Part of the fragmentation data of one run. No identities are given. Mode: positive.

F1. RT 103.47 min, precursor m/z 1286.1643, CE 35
mass=438.1665;height=0.31
mass=579.8826;height=0.24
mass=624.5491;height=0.37
mass=631.4963;height=0.33
mass=697.2080;height=0.29
mass=767.7401;height=0.45
mass=785.3212;height=0.57
mass=792.2668;height=0.25
mass=921.4113;height=0.46
mass=928.0774;height=0.23
mass=1006.2485;height=0.29
mass=1024.5284;height=0.57
mass=1032.8431;height=0.46
mass=1063.7280;height=0.24
mass=1071.9478;height=0.30
mass=1084.1260;height=0.36
mass=1096.3610;height=0.56
mass=1131.1354;height=1.00
mass=1225.4594;height=0.23
mass=1227.5544;height=0.30
mass=1250.3448;height=0.30
mass=1268.1771;height=0.64

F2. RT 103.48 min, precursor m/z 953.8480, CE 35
mass=431.2914;height=0.05
mass=432.3687;height=0.04
mass=698.4234;height=0.04
mass=701.1104;height=0.03
mass=702.4578;height=0.06
mass=823.9846;height=0.05
mass=866.0004;height=0.03
mass=895.6526;height=0.08
mass=935.0084;height=0.05
mass=935.8283;height=0.22
mass=936.9135;height=1.00
mass=937.9193;height=0.22

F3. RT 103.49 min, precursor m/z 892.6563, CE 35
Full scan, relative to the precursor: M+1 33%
mass=265.3149;height=0.10
mass=309.1635;height=0.15
mass=328.9329;height=0.06
mass=353.3670;height=0.18
mass=485.4268;height=0.08
mass=540.5528;height=0.07
mass=567.6115;height=0.06
mass=611.8917;height=0.07
mass=639.5328;height=0.06
mass=645.7526;height=0.06
mass=679.3992;height=0.20
mass=743.7971;height=0.10
mass=747.0073;height=0.07
mass=789.7692;height=0.08
mass=810.6619;height=0.08
mass=831.5498;height=0.21
mass=832.5030;height=0.19
mass=855.5527;height=0.06
mass=856.4031;height=0.08
mass=873.6300;height=0.18
mass=874.7766;height=0.30
mass=875.4891;height=1.00

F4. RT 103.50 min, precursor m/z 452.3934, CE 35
mass=239.0957;height=0.76
mass=389.2039;height=0.03
mass=406.4462;height=0.04
mass=407.1904;height=0.07
mass=421.3093;height=0.08
mass=433.4740;height=0.08
mass=435.2583;height=1.00

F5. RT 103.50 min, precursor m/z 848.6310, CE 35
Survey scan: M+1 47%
mass=284.9905;height=0.07
mass=309.0607;height=0.08
mass=329.1052;height=0.11
mass=441.3126;height=0.07
mass=496.5143;height=0.08
mass=503.4560;height=0.06
mass=506.1896;height=0.08
mass=567.8061;height=0.10
mass=591.4903;height=0.11
mass=621.7675;height=0.06
mass=635.3364;height=0.37
mass=742.1207;height=0.06
mass=743.8315;height=0.05
mass=758.8864;height=0.06
mass=786.0421;height=0.10
mass=787.6229;height=0.19
mass=789.6742;height=0.06
mass=801.7263;height=0.11
mass=802.6712;height=0.06
mass=803.8407;height=0.12
mass=829.8543;height=0.28
mass=831.3047;height=1.00

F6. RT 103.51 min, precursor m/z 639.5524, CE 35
mass=308.7154;height=0.08
mass=369.3516;height=0.12
mass=371.2794;height=0.23
mass=389.2933;height=0.54
mass=391.2510;height=0.12
mass=436.9749;height=0.09
mass=464.4533;height=0.14
mass=492.9767;height=0.13
mass=505.5436;height=0.08
mass=551.3806;height=0.10
mass=553.5414;height=0.09
mass=575.4501;height=0.25
mass=579.5891;height=0.18
mass=581.1307;height=0.10
mass=582.7028;height=0.11
mass=589.2227;height=0.16
mass=593.5475;height=0.22
mass=602.7377;height=0.12
mass=607.2601;height=0.71
mass=608.3558;height=0.10
mass=620.8875;height=0.92
mass=621.6307;height=1.00

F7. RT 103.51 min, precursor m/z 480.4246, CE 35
mass=239.1812;height=1.00
mass=417.0575;height=0.04
mass=434.3789;height=0.04
mass=435.2809;height=0.19
mass=462.4460;height=0.09

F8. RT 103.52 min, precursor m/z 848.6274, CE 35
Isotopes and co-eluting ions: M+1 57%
mass=329.1665;height=0.11
mass=372.9573;height=0.11
mass=413.4573;height=0.12
mass=533.7935;height=0.13
mass=544.7606;height=0.11
mass=567.6776;height=0.20
mass=581.2609;height=0.11
mass=635.3408;height=0.86
mass=673.5780;height=0.11
mass=699.4103;height=0.13
mass=717.5648;height=0.16
mass=784.6050;height=0.15
mass=785.6584;height=0.13
mass=787.7955;height=0.39
mass=788.6532;height=0.16
mass=790.0557;height=0.12
mass=801.8301;height=0.27
mass=803.8054;height=0.24
mass=816.4025;height=0.10
mass=829.6071;height=0.45
mass=830.8307;height=0.44
mass=831.5850;height=1.00

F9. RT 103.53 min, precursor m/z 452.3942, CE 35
mass=239.1963;height=0.67
mass=406.6633;height=0.03
mass=407.2638;height=0.04
mass=421.2201;height=0.07
mass=433.4582;height=0.06
mass=434.3037;height=0.06
mass=435.0616;height=1.00

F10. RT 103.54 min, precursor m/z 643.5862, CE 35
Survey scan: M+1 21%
mass=327.2432;height=0.26
mass=331.0319;height=0.10
mass=360.7925;height=0.10
mass=417.3815;height=0.13
mass=431.4728;height=0.17
mass=522.6885;height=0.10
mass=545.4245;height=0.10
mass=555.1561;height=0.19
mass=556.0988;height=0.12
mass=569.6471;height=0.10
mass=580.9930;height=0.13
mass=583.7130;height=0.12
mass=585.6821;height=0.23
mass=587.5981;height=0.10
mass=597.6977;height=0.26
mass=598.5610;height=0.13
mass=599.6207;height=0.21
mass=609.0296;height=0.17
mass=624.9783;height=0.12
mass=625.7836;height=0.60
mass=626.6445;height=1.00
mass=627.5490;height=0.66

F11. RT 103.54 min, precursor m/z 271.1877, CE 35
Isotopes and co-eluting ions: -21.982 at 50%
mass=117.0616;height=0.06
mass=123.0757;height=0.17
mass=129.1203;height=0.04
mass=141.0673;height=0.07
mass=154.8123;height=0.04
mass=165.0864;height=0.04
mass=178.9166;height=0.05
mass=183.1100;height=0.04
mass=185.9409;height=0.04
mass=188.7713;height=0.04
mass=197.1874;height=0.19
mass=227.2789;height=0.13
mass=229.1519;height=0.19
mass=235.2439;height=0.09
mass=236.2430;height=0.04
mass=239.1476;height=0.04
mass=240.1395;height=0.07
mass=243.0569;height=0.19
mass=253.1961;height=1.00
mass=254.2642;height=0.24

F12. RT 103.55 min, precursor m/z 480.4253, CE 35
mass=239.1714;height=1.00
mass=417.0642;height=0.06
mass=435.2416;height=0.18
mass=448.3898;height=0.03
mass=449.4207;height=0.03
mass=461.3936;height=0.03
mass=462.3663;height=0.12

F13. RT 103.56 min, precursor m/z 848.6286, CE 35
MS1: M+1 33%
mass=309.3530;height=0.04
mass=311.2074;height=0.05
mass=353.3099;height=0.06
mass=421.4218;height=0.04
mass=463.9396;height=0.04
mass=529.3058;height=0.04
mass=535.4225;height=0.05
mass=566.7758;height=0.04
mass=567.4537;height=0.05
mass=593.4706;height=0.06
mass=595.3882;height=0.04
mass=634.8010;height=0.06
mass=635.4545;height=0.16
mass=713.0912;height=0.05
mass=733.8948;height=0.05
mass=759.7578;height=0.05
mass=787.5941;height=0.05
mass=802.1276;height=0.06
mass=812.8620;height=0.05
mass=816.0386;height=0.06
mass=829.7867;height=0.14
mass=831.2769;height=1.00

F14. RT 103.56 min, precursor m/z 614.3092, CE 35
mass=331.2297;height=0.15
mass=415.2202;height=0.19
mass=425.3790;height=0.21
mass=453.3223;height=0.14
mass=509.6847;height=0.14
mass=517.2814;height=0.12
mass=525.3713;height=0.18
mass=550.3525;height=0.17
mass=551.4960;height=0.26
mass=553.6857;height=0.23
mass=554.8127;height=0.15
mass=555.4942;height=0.16
mass=563.7692;height=0.14
mass=567.5024;height=0.62
mass=568.3214;height=0.39
mass=569.3583;height=0.37
mass=577.4077;height=0.24
mass=578.3240;height=0.20
mass=582.3857;height=0.33
mass=595.6574;height=1.00
mass=596.5200;height=0.81
mass=597.4089;height=0.35

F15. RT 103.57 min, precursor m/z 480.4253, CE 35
mass=239.1067;height=1.00
mass=417.1547;height=0.03
mass=435.0888;height=0.32
mass=461.4153;height=0.04
mass=462.4040;height=0.12
mass=463.3853;height=0.04

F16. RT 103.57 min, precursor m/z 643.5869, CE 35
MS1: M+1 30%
mass=327.4005;height=0.65
mass=352.3882;height=0.14
mass=389.3181;height=0.26
mass=451.3089;height=0.15
mass=459.4474;height=0.21
mass=523.0443;height=0.15
mass=551.1622;height=0.19
mass=558.3438;height=0.15
mass=580.9245;height=0.16
mass=583.2220;height=0.19
mass=585.2902;height=0.24
mass=586.6188;height=0.56
mass=590.9818;height=0.20
mass=597.8259;height=0.30
mass=599.0329;height=0.34
mass=600.1097;height=0.45
mass=601.3364;height=0.19
mass=608.2452;height=0.24
mass=615.7236;height=0.16
mass=625.7692;height=1.00
mass=626.5490;height=0.93
mass=627.3912;height=0.95

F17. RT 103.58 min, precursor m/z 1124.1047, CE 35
mass=604.9010;height=0.39
mass=640.0070;height=0.28
mass=659.4078;height=0.36
mass=763.8732;height=0.33
mass=815.6542;height=0.29
mass=818.9731;height=0.33
mass=819.9143;height=0.47
mass=825.7804;height=0.42
mass=841.4126;height=0.30
mass=871.3945;height=0.56
mass=1015.9083;height=0.28
mass=1024.0886;height=0.65
mass=1050.0841;height=0.84
mass=1061.8359;height=0.57
mass=1065.3523;height=1.00
mass=1070.9548;height=0.52
mass=1078.1716;height=0.30
mass=1080.3079;height=0.32
mass=1085.4497;height=0.38
mass=1088.3965;height=0.28
mass=1104.9492;height=0.33
mass=1105.7396;height=0.53

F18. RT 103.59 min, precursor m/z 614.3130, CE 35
mass=331.2423;height=0.12
mass=335.3527;height=0.12
mass=371.3054;height=0.22
mass=397.3183;height=0.13
mass=425.4413;height=0.14
mass=479.0751;height=0.13
mass=525.3784;height=0.28
mass=532.5872;height=0.15
mass=546.4216;height=0.16
mass=550.0001;height=0.20
mass=551.3263;height=0.13
mass=553.4670;height=0.25
mass=555.5922;height=0.18
mass=567.6794;height=0.82
mass=568.6210;height=0.34
mass=569.7850;height=0.12
mass=578.3089;height=0.13
mass=581.4019;height=0.14
mass=583.2231;height=0.13
mass=595.5500;height=1.00
mass=596.5671;height=0.72
mass=597.4282;height=0.32

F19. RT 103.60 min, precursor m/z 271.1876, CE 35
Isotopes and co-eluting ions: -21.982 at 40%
mass=114.0764;height=0.07
mass=121.1459;height=0.11
mass=122.9811;height=0.11
mass=135.0966;height=0.10
mass=136.9823;height=0.13
mass=173.1992;height=0.08
mass=177.2070;height=0.10
mass=179.0860;height=0.16
mass=183.1423;height=0.15
mass=196.0476;height=0.07
mass=197.1079;height=0.16
mass=197.9528;height=0.14
mass=200.1951;height=0.15
mass=211.1175;height=0.10
mass=213.1861;height=0.10
mass=226.0989;height=0.08
mass=228.9642;height=0.18
mass=230.9634;height=0.08
mass=235.0043;height=0.13
mass=253.0701;height=1.00
mass=254.1221;height=0.18
mass=271.1866;height=0.09

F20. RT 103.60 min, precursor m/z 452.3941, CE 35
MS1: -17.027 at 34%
mass=239.1142;height=0.62
mass=389.2583;height=0.04
mass=407.2077;height=0.04
mass=416.8281;height=0.03
mass=421.1256;height=0.07
mass=434.3931;height=0.15
mass=435.0996;height=1.00

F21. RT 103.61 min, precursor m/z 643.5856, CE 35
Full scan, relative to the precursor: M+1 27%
mass=312.0829;height=0.11
mass=327.3737;height=0.34
mass=349.0817;height=0.12
mass=397.4237;height=0.11
mass=456.2170;height=0.13
mass=459.1475;height=0.12
mass=542.4091;height=0.15
mass=543.7008;height=0.15
mass=555.6756;height=0.12
mass=576.4863;height=0.11
mass=581.5417;height=0.20
mass=583.6267;height=0.13
mass=585.5787;height=0.18
mass=597.6873;height=0.31
mass=599.4676;height=0.20
mass=600.6846;height=0.16
mass=608.7016;height=0.12
mass=609.6808;height=0.12
mass=613.2197;height=0.11
mass=625.6098;height=0.77
mass=626.5126;height=1.00
mass=627.5615;height=0.54

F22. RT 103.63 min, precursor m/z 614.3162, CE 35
mass=311.2263;height=0.11
mass=367.1589;height=0.15
mass=383.3636;height=0.11
mass=415.3998;height=0.22
mass=425.3654;height=0.12
mass=440.8783;height=0.15
mass=509.7142;height=0.23
mass=510.5654;height=0.15
mass=512.8311;height=0.13
mass=513.4877;height=0.09
mass=553.5742;height=0.28
mass=555.4658;height=0.14
mass=557.3253;height=0.14
mass=564.4117;height=0.16
mass=567.5814;height=0.78
mass=568.5231;height=0.33
mass=577.6245;height=0.14
mass=581.8232;height=0.19
mass=585.7088;height=0.12
mass=595.5591;height=1.00
mass=596.5330;height=0.54
mass=597.3636;height=0.17

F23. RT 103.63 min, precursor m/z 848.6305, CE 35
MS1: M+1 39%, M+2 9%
mass=265.0549;height=0.04
mass=309.0814;height=0.05
mass=329.2001;height=0.10
mass=353.1393;height=0.06
mass=397.0609;height=0.07
mass=460.8289;height=0.04
mass=591.6138;height=0.03
mass=634.8287;height=0.06
mass=635.4650;height=0.29
mass=636.4435;height=0.08
mass=689.7902;height=0.03
mass=700.6262;height=0.03
mass=720.5952;height=0.04
mass=743.0957;height=0.04
mass=767.5097;height=0.06
mass=785.8818;height=0.03
mass=789.6548;height=0.06
mass=799.7219;height=0.10
mass=817.8848;height=0.04
mass=830.9092;height=0.17
mass=831.5275;height=1.00
mass=832.3911;height=0.17

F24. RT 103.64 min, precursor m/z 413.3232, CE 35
mass=217.1684;height=0.51
mass=237.1753;height=0.12
mass=241.1122;height=0.10
mass=251.1504;height=0.10
mass=265.1882;height=0.13
mass=269.2242;height=0.11
mass=283.0643;height=0.09
mass=297.1701;height=0.10
mass=301.1116;height=0.16
mass=311.1764;height=0.11
mass=313.2862;height=0.15
mass=325.1577;height=0.17
mass=339.2102;height=0.12
mass=339.9957;height=0.11
mass=355.3342;height=0.16
mass=367.0579;height=0.26
mass=368.0259;height=0.10
mass=369.3987;height=0.10
mass=371.4444;height=0.11
mass=377.3396;height=0.20
mass=381.2122;height=0.24
mass=395.3662;height=1.00

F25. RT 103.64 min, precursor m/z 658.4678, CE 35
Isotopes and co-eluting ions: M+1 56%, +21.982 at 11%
mass=212.2054;height=0.09
mass=239.1363;height=0.11
mass=340.2220;height=0.10
mass=430.9370;height=0.23
mass=482.3640;height=0.20
mass=502.3785;height=0.13
mass=523.7274;height=0.09
mass=541.7936;height=0.12
mass=555.5005;height=0.18
mass=595.8721;height=0.12
mass=597.6911;height=0.27
mass=599.5952;height=0.62
mass=600.5012;height=0.20
mass=601.6698;height=0.18
mass=611.2925;height=0.16
mass=612.2244;height=0.12
mass=614.7285;height=0.23
mass=622.6497;height=0.17
mass=630.3322;height=0.19
mass=639.7723;height=1.00
mass=640.7226;height=0.92
mass=641.4066;height=0.23

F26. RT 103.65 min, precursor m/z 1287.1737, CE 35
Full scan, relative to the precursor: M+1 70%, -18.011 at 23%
mass=499.1070;height=0.27
mass=675.5164;height=0.16
mass=691.5668;height=0.27
mass=838.7575;height=0.24
mass=873.1406;height=0.20
mass=948.1058;height=0.25
mass=980.4995;height=0.32
mass=1001.7634;height=0.31
mass=1005.6331;height=0.60
mass=1006.5140;height=0.16
mass=1007.9624;height=0.17
mass=1011.8165;height=0.20
mass=1020.8798;height=0.18
mass=1038.8140;height=0.30
mass=1103.6555;height=0.30
mass=1114.1160;height=0.36
mass=1156.0023;height=0.26
mass=1170.5110;height=0.56
mass=1181.8337;height=0.17
mass=1198.9307;height=0.21
mass=1226.1819;height=0.28
mass=1268.8796;height=1.00

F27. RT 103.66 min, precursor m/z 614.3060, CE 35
mass=309.3734;height=0.08
mass=351.2653;height=0.10
mass=393.2367;height=0.08
mass=411.4169;height=0.09
mass=425.2786;height=0.13
mass=489.6941;height=0.08
mass=497.3421;height=0.17
mass=525.3242;height=0.19
mass=532.6771;height=0.09
mass=550.4274;height=0.12
mass=553.3804;height=0.30
mass=554.5204;height=0.08
mass=555.3743;height=0.18
mass=564.2922;height=0.16
mass=567.5660;height=1.00
mass=568.5239;height=0.36
mass=569.4725;height=0.10
mass=578.9201;height=0.14
mass=582.1880;height=0.11
mass=595.5213;height=0.72
mass=596.5148;height=0.67
mass=597.4935;height=0.23

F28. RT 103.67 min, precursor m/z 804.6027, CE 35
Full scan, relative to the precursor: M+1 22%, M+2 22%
mass=285.1185;height=0.12
mass=301.2903;height=0.05
mass=328.9896;height=0.06
mass=353.2732;height=0.09
mass=372.8009;height=0.10
mass=397.0328;height=0.07
mass=441.1331;height=0.06
mass=501.2506;height=0.10
mass=591.3309;height=0.23
mass=631.7736;height=0.06
mass=701.6023;height=0.08
mass=715.9036;height=0.06
mass=716.9916;height=0.05
mass=742.9841;height=0.06
mass=744.2339;height=0.12
mass=746.0652;height=0.10
mass=748.5244;height=0.06
mass=758.6257;height=0.06
mass=759.7617;height=0.04
mass=768.7982;height=0.05
mass=785.8394;height=0.22
mass=787.3151;height=1.00

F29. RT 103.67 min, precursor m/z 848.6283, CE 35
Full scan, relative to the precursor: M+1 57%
mass=308.9544;height=0.06
mass=329.1655;height=0.10
mass=353.2089;height=0.05
mass=397.1394;height=0.10
mass=485.1165;height=0.04
mass=537.5860;height=0.04
mass=567.6202;height=0.04
mass=573.4163;height=0.04
mass=591.3287;height=0.05
mass=635.3523;height=0.34
mass=636.5748;height=0.03
mass=645.0435;height=0.03
mass=689.7100;height=0.04
mass=743.3701;height=0.05
mass=787.2315;height=0.06
mass=789.0787;height=0.04
mass=799.7012;height=0.04
mass=802.9193;height=0.04
mass=803.6781;height=0.06
mass=830.8432;height=0.19
mass=831.5423;height=1.00
mass=832.4489;height=0.17

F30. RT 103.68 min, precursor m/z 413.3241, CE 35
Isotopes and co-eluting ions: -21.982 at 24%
mass=159.1047;height=0.09
mass=181.0986;height=0.09
mass=209.0714;height=0.12
mass=217.1864;height=0.62
mass=225.0240;height=0.10
mass=269.2348;height=0.16
mass=281.3016;height=0.09
mass=296.3034;height=0.12
mass=301.0750;height=0.10
mass=325.3328;height=0.25
mass=353.1954;height=0.36
mass=355.2410;height=0.12
mass=357.0305;height=0.09
mass=367.0110;height=0.24
mass=368.2959;height=0.17
mass=377.4462;height=0.20
mass=381.2674;height=0.23
mass=382.1705;height=0.24
mass=385.3479;height=0.11
mass=394.7493;height=0.40
mass=395.3708;height=1.00
mass=396.4150;height=0.09

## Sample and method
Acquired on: LTQ-FT (Thermo Fisher Scientific)
Sample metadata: blank or medium control
Title: LC-MS analysis of parsley
